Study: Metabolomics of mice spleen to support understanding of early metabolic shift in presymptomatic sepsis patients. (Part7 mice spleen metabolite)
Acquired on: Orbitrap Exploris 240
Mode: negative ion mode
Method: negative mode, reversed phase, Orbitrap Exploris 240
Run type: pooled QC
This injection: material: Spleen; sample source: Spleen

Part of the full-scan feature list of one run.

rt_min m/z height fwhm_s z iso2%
6.13 398.018 1.4e5 2 - -
6.13 134.865 7.2e4 14 - -
6.13 156.103 6.2e4 5 - -
6.14 375.121 4.4e5 3 - -
6.14 358.198 3.8e5 3 - -
6.14 394.198 1.3e5 4 - -
6.14 315.117 1.0e5 5 - -
6.14 277.086 9.6e4 3 - -
6.14 463.259 9.4e4 5 - -
6.14 396.994 8.3e4 2 - -
6.14 402.056 7.7e4 2 - -
6.15 491.291 5.1e5 3 1 -
6.15 405.026 4.5e5 3 1 -
6.15 300.193 4.4e5 3 - -
6.15 522.240 4.1e5 2 - -
6.15 360.029 4.1e5 3 - -
6.15 274.120 3.7e5 3 - -
6.15 348.005 3.1e5 3 - -
6.15 374.097 3.0e5 3 - -
6.15 286.177 2.6e5 5 - -
6.15 245.114 2.5e5 3 - -
6.15 394.998 1.9e5 3 - -
6.15 414.186 1.4e5 3 - -
6.15 375.083 1.0e5 5 - -
6.15 336.170 8.6e4 2 - -
6.15 385.977 8.5e4 3 - -
6.15 591.316 8.1e4 3 - -
6.15 350.000 7.3e4 3 - -
6.15 471.208 6.7e4 3 - -
6.15 355.200 5.9e4 5 - -
6.16 350.172 4.8e5 3 1 -
6.16 464.165 3.9e5 3 - -
6.16 386.149 3.9e5 3 - -
6.16 349.013 3.3e5 3 1 -
6.16 328.092 2.9e5 3 - -
6.16 629.316 2.7e5 3 - -
6.16 371.230 2.6e5 3 - -
6.16 416.194 2.0e5 3 - -
6.16 396.178 1.8e5 3 - -
6.16 385.257 1.8e5 3 - -
6.16 343.149 1.8e5 3 - -
6.16 413.168 1.7e5 3 - -
6.16 563.111 1.5e5 3 - -
6.16 507.097 1.5e5 3 - -
6.16 431.288 1.4e5 3 - -
6.16 271.070 1.4e5 3 - -
6.16 532.163 1.3e5 3 - -
6.16 370.084 1.3e5 3 - -
6.16 589.184 1.3e5 3 - -
6.16 230.153 1.1e5 3 - -
6.16 457.303 1.1e5 3 - -
6.16 297.143 9.9e4 3 - -
6.16 338.984 9.5e4 3 - -
6.16 558.236 9.3e4 4 - -
6.16 364.188 8.6e4 3 - -
6.16 390.016 7.7e4 3 - -
6.16 318.147 6.6e4 2 - -
6.16 394.011 6.5e4 3 - -
6.16 659.323 6.2e4 3 - -
6.16 312.193 5.6e4 5 - -
6.17 346.209 3.0e5 3 - -
6.17 300.204 2.0e5 3 - -
6.17 372.214 1.6e5 3 - -
6.17 329.081 1.5e5 3 - -
6.17 403.183 1.3e5 2 - -
6.17 319.052 1.1e5 3 - -
6.17 573.754 1.1e5 3 2 -
6.17 407.207 1.1e5 3 - -
6.17 485.223 1.1e5 3 - -
6.17 402.149 1.1e5 4 - -
6.17 366.215 9.7e4 3 - -
6.17 324.133 9.1e4 5 - -
6.17 145.051 8.6e4 5 - -
6.17 355.028 7.5e4 5 - -
6.17 669.337 7.4e4 3 - -
6.19 420.218 4.7e5 3 - -
6.19 148.044 3.9e5 3 - -
6.19 465.272 2.5e5 2 - -
6.19 453.226 1.7e5 3 - -
6.19 713.376 1.6e5 3 - -
6.19 526.231 1.5e5 3 - -
6.19 849.448 1.4e5 3 - -
6.19 782.406 1.1e5 4 - -
6.19 783.476 1.1e5 3 - -
6.19 334.977 1.0e5 3 - -
6.19 317.924 9.1e4 3 - -
6.19 315.927 9.1e4 3 - -
6.19 234.061 8.6e4 3 - -
6.20 142.051 3.8e5 3 - -
6.20 471.225 3.7e5 2 - -
6.20 335.034 2.9e5 3 1 28
6.20 117.056 2.0e5 3 - -
6.20 303.096 1.9e5 3 - -
6.20 560.114 1.9e5 2 1 -
6.20 495.282 1.7e5 3 - -
6.20 570.143 1.4e5 2 - -
6.20 359.974 1.3e5 3 - -
6.20 432.153 1.3e5 3 - -
6.20 376.037 1.2e5 3 - -
6.20 360.981 1.1e5 3 - -
